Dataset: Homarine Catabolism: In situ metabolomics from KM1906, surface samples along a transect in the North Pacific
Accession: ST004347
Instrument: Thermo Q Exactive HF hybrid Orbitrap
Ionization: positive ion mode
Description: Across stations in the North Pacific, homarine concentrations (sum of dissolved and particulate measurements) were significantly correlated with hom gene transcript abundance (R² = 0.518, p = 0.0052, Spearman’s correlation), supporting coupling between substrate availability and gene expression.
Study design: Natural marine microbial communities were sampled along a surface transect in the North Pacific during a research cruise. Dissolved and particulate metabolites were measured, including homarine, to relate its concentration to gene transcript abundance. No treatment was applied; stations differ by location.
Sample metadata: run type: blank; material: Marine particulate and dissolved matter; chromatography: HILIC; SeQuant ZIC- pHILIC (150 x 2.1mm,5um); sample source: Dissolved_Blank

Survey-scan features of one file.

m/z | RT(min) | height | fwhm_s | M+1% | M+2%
106.065 | 14.61 | 1.8e4 | 25 | - | -
462.147 | 14.61 | 1.7e4 | 60 | - | -
97.084 | 14.61 | 1.6e4 | 28 | - | -
227.201 | 14.61 | 1.5e4 | 12 | - | -
227.293 | 14.62 | 1.9e4 | 21 | - | -
416.862 | 14.62 | 1.7e4 | 36 | - | -
360.867 | 14.62 | 1.6e4 | 19 | - | -
119.086 | 14.62 | 1.5e4 | 7 | - | -
208.934 | 14.64 | 2.6e4 | 42 | - | -
151.096 | 14.64 | 1.8e4 | 82 | - | -
213.077 | 14.65 | 1.9e4 | 8 | - | -
228.105 | 14.65 | 1.7e4 | 22 | - | -
136.112 | 14.67 | 1.6e4 | 42 | - | -
214.904 | 14.67 | 1.5e4 | 11 | - | -
110.060 | 14.68 | 2.1e4 | 152 | - | -
378.862 | 14.68 | 1.9e4 | 7 | - | -
480.861 | 14.70 | 1.7e4 | 8 | - | -
242.907 | 14.70 | 1.5e4 | 10 | - | -
212.212 | 14.70 | 1.5e4 | 44 | - | -
60.058 | 14.72 | 5.3e4 | 12 | - | -
178.986 | 14.72 | 2.8e4 | 55 | - | -
117.102 | 14.72 | 2.0e4 | 106 | - | -
178.123 | 14.72 | 1.6e4 | 71 | - | -
77.039 | 14.73 | 3.9e4 | 31 | - | -
125.082 | 14.73 | 1.9e4 | 59 | - | -
208.127 | 14.73 | 1.8e4 | 65 | - | -
202.144 | 14.73 | 1.7e4 | 43 | - | -
61.048 | 14.73 | 1.5e4 | 7 | - | -
356.880 | 14.75 | 3.8e4 | 39 | - | -
552.871 | 14.75 | 3.2e4 | 93 | - | -
275.928 | 14.75 | 2.3e4 | 38 | - | -
251.985 | 14.75 | 2.1e4 | 152 | - | -
358.201 | 14.75 | 1.5e4 | 28 | - | -
193.002 | 14.78 | 2.4e4 | 50 | - | -
87.045 | 14.78 | 1.5e4 | 7 | - | -
230.916 | 14.78 | 1.5e4 | 35 | - | -
218.936 | 14.79 | 6.7e4 | 50 | - | -
140.959 | 14.79 | 5.0e4 | 49 | - | -
162.984 | 14.79 | 1.7e4 | 42 | - | -
214.984 | 14.81 | 2.0e4 | 50 | - | -
295.973 | 14.81 | 1.9e4 | 15 | - | -
182.027 | 14.81 | 1.6e4 | 23 | - | -
375.938 | 14.81 | 1.6e4 | 9 | - | -
261.121 | 14.84 | 2.3e4 | 77 | - | -
175.054 | 14.84 | 1.8e4 | 134 | - | -
294.952 | 14.86 | 5.5e4 | 77 | - | -
513.946 | 14.86 | 1.5e4 | 8 | - | -
457.879 | 14.87 | 2.8e4 | 95 | - | -
384.403 | 14.87 | 2.1e4 | 24 | - | -
107.967 | 14.87 | 1.7e4 | 51 | - | -
140.143 | 14.87 | 1.6e4 | 7 | - | -
88.087 | 14.87 | 1.5e4 | 36 | - | -
186.952 | 14.89 | 3.0e4 | 35 | - | -
207.018 | 14.89 | 2.2e4 | 47 | - | -
378.862 | 14.89 | 1.6e4 | 31 | - | -
502.881 | 14.90 | 2.3e4 | 86 | - | -
315.920 | 14.90 | 2.1e4 | 29 | - | -
124.041 | 14.90 | 1.7e4 | 8 | - | -
298.902 | 14.92 | 1.5e4 | 9 | - | -
604.821 | 14.95 | 1.5e4 | 25 | - | -
120.972 | 14.96 | 2.3e4 | 28 | - | -
335.978 | 14.96 | 2.1e4 | 83 | - | -
227.292 | 14.96 | 1.7e4 | 16 | - | -
678.827 | 14.96 | 1.6e4 | 23 | - | -
452.881 | 14.96 | 1.5e4 | 28 | - | -
89.108 | 14.98 | 5.7e4 | 140 | - | -
313.996 | 14.98 | 3.3e4 | 101 | - | -
268.893 | 14.98 | 2.1e4 | 42 | - | -
338.870 | 14.98 | 1.7e4 | 81 | - | -
404.859 | 14.98 | 1.7e4 | 32 | - | -
129.957 | 14.98 | 1.6e4 | 16 | - | -
166.064 | 15.00 | 1.6e4 | 13 | - | -
401.887 | 15.01 | 6.6e4 | 184 | - | -
382.877 | 15.01 | 6.5e4 | 184 | 32 | -
478.865 | 15.01 | 6.2e4 | 89 | - | -
660.816 | 15.01 | 2.0e4 | 34 | - | -
261.143 | 15.01 | 1.8e4 | 96 | - | -
234.918 | 15.03 | 5.3e4 | 59 | - | -
451.928 | 15.03 | 1.6e4 | 29 | - | -
294.972 | 15.03 | 1.5e4 | 47 | - | -
477.869 | 15.04 | 1.7e4 | 77 | - | -
460.854 | 15.04 | 1.6e4 | 54 | - | -
288.289 | 15.04 | 1.6e4 | 15 | - | -
356.280 | 15.06 | 1.5e4 | 20 | - | -
172.097 | 15.07 | 1.6e4 | 62 | - | -
97.084 | 15.07 | 1.6e4 | 13 | - | -
99.067 | 15.09 | 2.7e4 | 46 | - | -
360.180 | 15.09 | 1.6e4 | 13 | - | -
480.862 | 15.09 | 1.5e4 | 5 | - | -
238.034 | 15.11 | 4.8e4 | 18 | - | -
124.041 | 15.11 | 1.6e4 | 41 | - | -
153.127 | 15.12 | 1.9e4 | 125 | - | -
101.035 | 15.14 | 1.6e4 | 70 | - | -
73.077 | 15.15 | 1.8e4 | 105 | - | -
352.909 | 15.15 | 1.5e4 | 21 | - | -
210.196 | 15.17 | 1.7e4 | 21 | - | -
195.088 | 15.17 | 1.6e4 | 51 | - | -
578.867 | 15.18 | 3.3e4 | 108 | - | -
106.972 | 15.18 | 2.1e4 | 87 | - | -
169.086 | 15.18 | 2.1e4 | 52 | - | -
